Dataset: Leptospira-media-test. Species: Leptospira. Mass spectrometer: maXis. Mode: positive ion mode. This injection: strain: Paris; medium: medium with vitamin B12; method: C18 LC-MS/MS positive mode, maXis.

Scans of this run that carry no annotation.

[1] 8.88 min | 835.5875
835.5872(100)
833.5714(1)
832.5577(2)
831.5510(1)
313.3059(1)
312.3033(2)
311.3012(2)
309.2861(1)
177.1165(1)
133.0891(1)

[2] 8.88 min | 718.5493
579.5333(10)
578.5327(38)
577.5280(100)
575.5120(10)
339.2920(5)
313.2824(3)
311.3000(4)
282.2808(3)
265.2595(5)
239.2378(5)

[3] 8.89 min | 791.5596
791.5605(100)
789.5413(1)
788.5311(2)
787.5278(1)
312.3034(1)
311.3004(2)

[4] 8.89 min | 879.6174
879.6124(100)
877.5829(4)
876.5884(9)
875.5898(6)
875.5266(2)
312.3016(3)
311.2981(4)

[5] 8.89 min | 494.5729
494.5733(100)
242.2880(2)

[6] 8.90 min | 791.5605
791.5596(100)
789.5361(2)
788.5351(2)
787.5357(1)
313.3092(1)
312.3022(1)
311.3014(3)
309.2718(1)

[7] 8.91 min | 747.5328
747.5334(100)
745.4943(1)
744.5040(1)
605.5521(2)
604.5463(11)
603.5441(23)
339.2936(1)
312.3046(2)
311.3016(1)
308.2993(2)
265.2557(3)
121.1027(1)

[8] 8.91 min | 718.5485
579.5289(9)
578.5309(44)
577.5284(100)
576.5123(5)
575.5085(17)
339.2945(4)
282.2835(6)
265.2560(8)
239.2433(6)
95.0871(4)

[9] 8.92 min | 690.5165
598.2784(5)
552.5188(5)
551.5052(25)
550.5001(51)
549.4953(100)
313.2781(6)
282.2808(5)
239.2407(6)
237.2252(4)
211.2146(4)
135.1198(6)

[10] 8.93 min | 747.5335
747.5328(100)
745.4995(1)
744.5065(2)
605.5513(3)
604.5477(11)
603.5430(23)
339.2971(1)
312.3030(1)
311.2993(1)
308.3027(2)
265.2573(3)
247.2479(1)
135.1183(1)

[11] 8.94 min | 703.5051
703.5074(100)
701.4898(1)
700.4848(1)
699.9811(1)
312.2984(1)
311.2958(1)
184.0760(12)
125.0031(1)

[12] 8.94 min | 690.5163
552.5099(5)
551.5119(12)
550.4990(39)
550.4106(4)
549.4952(100)
311.2676(3)
285.2480(4)
282.2807(5)
237.2211(5)
211.2099(6)
184.0758(3)
121.1006(4)

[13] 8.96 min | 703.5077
703.5079(100)
701.4872(1)
701.1199(1)
700.9790(1)
700.4864(3)
699.9913(3)
384.3307(1)
313.3031(1)
312.3008(1)
311.2989(2)
185.0784(2)
184.0768(18)
125.0034(1)

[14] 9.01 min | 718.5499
579.5353(7)
578.5322(46)
577.5266(100)
576.5143(7)
575.5124(21)
339.2987(6)
313.2733(3)
308.2987(3)
282.2807(4)
265.2550(5)
239.2428(5)
95.0860(3)

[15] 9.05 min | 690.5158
552.5090(4)
551.5030(24)
550.4971(34)
549.4970(100)
505.3364(5)
447.3051(5)
313.2798(6)
282.2831(6)
239.2409(5)
184.0738(6)
95.0878(7)

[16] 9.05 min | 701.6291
699.9860(9)
699.4833(15)
667.6130(4)
666.6127(19)
665.6081(37)
402.3645(17)
401.3586(55)
386.3413(5)
385.3358(31)
384.3321(100)
355.3067(12)
184.0761(21)
131.0858(4)
117.0714(3)

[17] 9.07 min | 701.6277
699.9927(4)
699.4863(6)
667.6127(4)
666.6072(20)
665.6072(36)
402.3604(16)
401.3585(52)
386.3403(5)
385.3367(29)
384.3318(100)
356.3121(3)
355.3048(9)
184.0761(15)

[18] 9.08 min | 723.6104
723.6112(100)
580.5419(2)
579.5308(8)
578.5292(3)

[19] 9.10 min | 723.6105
723.6102(100)
580.5400(2)
579.5327(10)
578.5333(4)
577.5266(1)
283.2812(1)

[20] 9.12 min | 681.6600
681.6576(5)
664.6498(5)
663.6407(8)
647.6448(8)
646.6431(36)
645.6375(86)
645.5422(4)
537.4935(5)
383.3943(6)
382.3914(30)
381.3887(100)
365.3695(6)
364.3640(20)
100.1143(12)

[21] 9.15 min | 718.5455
579.5327(8)
578.5325(37)
577.5268(100)
576.5135(10)
575.5121(23)
308.2996(4)
282.2816(4)
265.2560(6)
239.2399(4)
95.0876(3)

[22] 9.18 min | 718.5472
579.5385(10)
578.5300(37)
577.5270(100)
576.5160(9)
575.5115(20)
339.2924(3)
282.2831(6)
265.2554(5)
239.2425(5)

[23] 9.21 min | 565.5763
565.5774(10)
328.3415(9)
327.3440(13)
311.3195(14)
310.3153(91)
309.3311(15)
300.3158(5)
299.3103(29)
283.2858(24)
282.2831(100)
282.2407(5)
281.2998(13)

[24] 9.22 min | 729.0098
729.0095(100)
727.4965(13)
591.5393(17)
311.3058(7)
184.0731(12)

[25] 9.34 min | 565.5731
565.5762(9)
328.3469(6)
327.3412(29)
312.3226(4)
311.3152(20)
310.3150(75)
309.3314(13)
300.3156(8)
299.3116(24)
283.2883(23)
282.2828(100)
281.2981(13)

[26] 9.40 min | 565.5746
565.5751(7)
328.3408(8)
327.3413(21)
311.3194(21)
310.3142(93)
309.3324(18)
300.3130(7)
299.3123(27)
283.2860(17)
282.2828(100)
281.2958(10)

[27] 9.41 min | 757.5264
757.5311(100)
755.4635(12)
617.5510(4)
601.5231(5)
505.3444(5)

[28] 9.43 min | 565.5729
565.5713(11)
328.3453(7)
327.3405(33)
311.3151(17)
310.3159(92)
309.3330(15)
300.3163(8)
299.3105(38)
283.2870(25)
282.2833(100)
281.2975(12)

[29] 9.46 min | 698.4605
698.4581(100)
675.9612(4)
675.4579(10)
665.5958(8)
649.4285(4)
401.3615(10)
385.3304(5)
384.3283(23)
184.0775(6)

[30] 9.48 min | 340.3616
340.3620(100)
338.3431(5)
88.0770(13)

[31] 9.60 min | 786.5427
786.5450(100)
563.3784(4)
311.2974(5)

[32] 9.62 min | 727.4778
727.4777(100)
724.6154(6)
704.9810(3)
704.4793(4)
591.5365(18)
589.5127(3)
184.0749(4)
115.0788(3)
87.0455(3)

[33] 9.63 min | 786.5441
786.5452(100)
184.0762(6)

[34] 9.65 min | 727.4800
727.4763(100)
724.6183(3)
704.9735(5)
591.5458(11)
589.5305(3)
475.2930(3)
184.0743(3)
151.1513(3)

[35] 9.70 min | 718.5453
580.5441(5)
579.5404(11)
578.5272(42)
577.5242(100)
576.5131(11)
575.5114(19)
339.2940(5)
313.2734(4)
308.2950(6)
282.2834(5)
265.2560(3)
239.2404(9)
135.1185(6)
97.1008(3)
81.0712(3)

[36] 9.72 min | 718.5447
579.5354(13)
578.5278(41)
577.5256(100)
576.5139(7)
575.5104(16)
339.2992(4)
313.2760(3)
309.2882(3)
308.3047(6)
282.2845(4)
265.2568(8)
239.2403(6)
97.1016(3)
95.0867(7)

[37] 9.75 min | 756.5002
756.4979(100)
617.5172(5)
591.3867(4)
311.2949(8)

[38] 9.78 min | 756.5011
756.4975(100)
754.5302(4)
733.9873(8)
533.3381(3)
417.2582(4)
311.3006(4)

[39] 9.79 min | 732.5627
593.5411(9)
592.5491(27)
591.5409(100)
590.5310(8)
589.5214(7)
339.2865(5)
311.2969(11)
296.2961(7)
117.0928(5)
111.1201(6)
108.0867(10)

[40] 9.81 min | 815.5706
815.5638(100)
312.3001(6)
311.3003(15)

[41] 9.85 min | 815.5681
815.5669(100)
312.2984(5)
311.2967(14)
309.2821(7)
283.2700(6)
186.1303(5)
133.0863(6)

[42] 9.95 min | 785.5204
785.5196(100)
763.0198(5)
762.5179(4)
591.3655(3)
475.2851(2)
417.2508(3)
312.3031(2)
311.2997(4)
87.0439(3)

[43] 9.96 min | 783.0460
763.5187(50)
763.0196(69)
707.4644(51)
649.4268(54)
311.2960(100)
309.2807(89)
283.2605(76)
200.1247(48)

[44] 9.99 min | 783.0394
417.2463(37)
311.2986(100)
200.1219(38)
157.1259(51)
99.0800(40)
87.0453(41)

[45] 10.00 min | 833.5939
795.5483(10)
679.4525(10)
677.4452(7)
622.4258(7)
621.4171(8)
563.3826(11)
505.3343(13)
448.3041(6)
447.2988(16)
389.2555(10)
312.3001(35)
311.2968(100)
283.2664(11)
175.1373(6)
157.1259(7)
157.1036(16)
133.0891(13)
117.0918(20)
115.0772(6)

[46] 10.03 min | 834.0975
738.5191(6)
737.5095(11)
679.4738(10)
621.4335(10)
563.3789(12)
561.3711(5)
505.3438(10)
448.2867(5)
447.3004(15)
389.2573(12)
331.2094(5)
313.1977(7)
312.3028(21)
311.2985(100)
309.2804(7)
283.2590(9)
225.1136(7)
186.1284(9)
177.1102(6)
175.1314(5)
157.1049(8)
133.0862(7)
117.0922(12)
115.0819(5)
99.0821(5)

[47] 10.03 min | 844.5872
844.5895(100)
447.2903(5)
312.3017(5)
311.2988(42)
177.1124(6)
133.0861(5)

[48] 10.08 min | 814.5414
814.5385(100)
813.0175(2)
812.5486(4)
812.0561(8)
811.5494(6)
792.0501(4)
765.5143(2)
475.2965(4)
312.3035(11)
311.2959(32)
309.2836(3)
283.2610(2)
133.0853(4)
87.0473(2)

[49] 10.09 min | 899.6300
815.5416(6)
815.0429(13)
814.5402(11)
313.2996(4)
312.3005(20)
311.2981(100)
283.2605(3)
133.0883(9)
89.0608(5)

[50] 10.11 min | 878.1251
313.3031(4)
312.3027(20)
311.2976(100)
283.2679(4)
133.0870(7)

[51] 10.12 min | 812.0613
812.0558(17)
792.0407(5)
791.5457(6)
765.4978(6)
649.4100(8)
591.3693(8)
475.2926(5)
417.2467(11)
331.1848(5)
312.2986(25)
311.2954(100)
177.1092(5)
133.0850(6)
87.0460(7)
